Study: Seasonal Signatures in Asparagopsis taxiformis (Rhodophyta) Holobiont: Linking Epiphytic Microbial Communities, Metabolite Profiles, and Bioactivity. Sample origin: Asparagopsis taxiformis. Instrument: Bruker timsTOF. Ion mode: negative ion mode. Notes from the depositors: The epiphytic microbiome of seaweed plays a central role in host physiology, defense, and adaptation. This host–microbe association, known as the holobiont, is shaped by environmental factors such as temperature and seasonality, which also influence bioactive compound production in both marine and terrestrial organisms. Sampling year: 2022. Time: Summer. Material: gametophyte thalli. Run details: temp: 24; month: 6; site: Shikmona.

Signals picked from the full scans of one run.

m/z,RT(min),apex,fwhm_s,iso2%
394.842,4.38,1.6e3,12,-
542.594,4.38,1.6e3,20,-
536.601,4.38,1.5e3,15,-
354.784,4.40,2.2e3,55,-
588.583,4.40,1.9e3,19,-
594.577,4.40,1.6e3,18,-
570.571,4.42,2.2e3,23,-
932.336,4.42,1.6e3,19,-
586.586,4.44,3.0e3,20,-
540.596,4.44,2.8e3,22,-
584.587,4.44,2.1e3,15,-
424.673,4.44,2.0e3,34,-
442.660,4.44,1.8e3,33,-
380.762,4.46,1.6e3,26,-
446.657,4.46,1.4e3,16,-
808.438,4.48,5.4e3,16,-
204.972,4.48,3.6e3,13,-
310.775,4.48,2.7e3,50,-
802.444,4.48,2.6e3,16,-
810.437,4.48,2.4e3,17,-
538.598,4.48,2.3e3,27,-
444.657,4.48,2.1e3,31,-
470.677,4.48,1.9e3,47,-
378.764,4.48,1.4e3,23,-
255.233,4.48,1.1e3,14,-
806.440,4.50,7.1e3,16,-
144.965,4.50,1.4e3,10,-
284.773,4.52,6.8e3,16,-
804.442,4.52,5.5e3,16,-
364.808,4.52,4.4e3,12,-
340.768,4.52,2.1e3,53,-
510.586,4.54,5.5e3,11,-
508.589,4.54,5.3e3,14,-
362.810,4.54,5.2e3,15,-
280.778,4.54,3.4e3,14,-
512.585,4.54,3.1e3,10,-
506.591,4.54,2.7e3,15,-
360.812,4.54,2.6e3,16,-
338.770,4.54,2.2e3,46,-
438.731,4.54,2.0e3,15,-
